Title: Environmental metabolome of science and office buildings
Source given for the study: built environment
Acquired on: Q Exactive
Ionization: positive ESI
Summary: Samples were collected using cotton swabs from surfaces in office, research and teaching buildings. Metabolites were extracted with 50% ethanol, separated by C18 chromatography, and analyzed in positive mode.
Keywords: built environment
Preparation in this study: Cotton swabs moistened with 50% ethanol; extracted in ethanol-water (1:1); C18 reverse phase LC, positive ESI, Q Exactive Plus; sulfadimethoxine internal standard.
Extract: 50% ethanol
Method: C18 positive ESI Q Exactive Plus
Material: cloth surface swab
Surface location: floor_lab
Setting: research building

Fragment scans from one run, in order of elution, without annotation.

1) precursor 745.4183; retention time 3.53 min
745.4177 100

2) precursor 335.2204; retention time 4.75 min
335.2188 100
99.0440 6
125.0963 6
107.0854 5
85.0648 5
317.2100 5
145.1012 4
93.0698 4
147.1165 4
109.0646 3
133.1008 3
119.0856 3
123.0805 3
159.1165 3
151.1115 3
95.0856 3
81.0697 3
149.0961 3

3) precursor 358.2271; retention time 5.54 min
358.2272 100
202.2162 2
83.0854 1
71.0491 1
95.0855 1
155.1427 1
342.1949 1
81.0699 1
125.0959 1
97.1011 1
69.0699 1
343.2026 1
156.1463 1
58.0654 1
186.2217 1
55.0546 1

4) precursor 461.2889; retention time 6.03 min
461.2929 100
125.0959 22
107.0854 16
93.0697 16
81.0699 14
99.0441 14
95.0856 14
163.1114 12
109.1013 12
119.0858 11
135.0804 11
83.0491 11
85.0648 11
133.1011 11
145.1013 11
121.1010 10
105.0699 10
109.0648 10

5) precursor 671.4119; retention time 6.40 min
107.0854 100
125.0959 92
95.0854 84
109.1011 65
121.1010 62
81.0698 61
189.1119 58
509.3261 55
151.1115 51
97.1013 49
149.0963 47
159.1165 45
93.0701 45
83.0854 44
105.0697 42
465.2942 42
163.1113 41
133.1010 40

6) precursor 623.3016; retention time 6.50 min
623.3038 100
95.0854 2
125.0958 2
109.1012 1
107.0853 1
227.1261 1
81.0698 1
435.3297 1
93.0698 1
83.0855 1
97.1013 1
111.0804 1
551.2452 1
119.0856 1
189.1122 1
133.1010 1
67.0543 1
149.0959 1

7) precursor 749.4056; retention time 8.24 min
749.4059 100
629.4586 15
630.4608 4
89.0598 2
133.0854 1

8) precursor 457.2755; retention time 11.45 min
457.2766 100
234.9742 2
417.2678 2
249.9807 2
417.0576 2

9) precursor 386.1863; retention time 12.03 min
358.1911 100
359.1942 16
386.1839 8
90.9765 3

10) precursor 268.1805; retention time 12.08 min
268.1805 100
90.9766 71
158.9639 22
200.8627 4
147.0915 3
122.0962 2
226.9516 2

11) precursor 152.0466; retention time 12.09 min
111.0199 100
112.0175 27
88.0042 26
115.9637 19
78.9988 13
91.0087 9
69.9934 7
89.0019 7
117.9591 5
138.9797 4
79.9965 3

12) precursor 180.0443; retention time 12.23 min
56.9650 100
116.9718 94
139.9878 72
97.9913 56
113.9636 41
116.0018 30
111.9682 24
131.9742 20
139.0177 12
129.9789 11
154.9899 10
72.9370 9
157.9736 8
139.9642 6
98.9611 6
148.9614 5
152.9949 4
70.9417 4
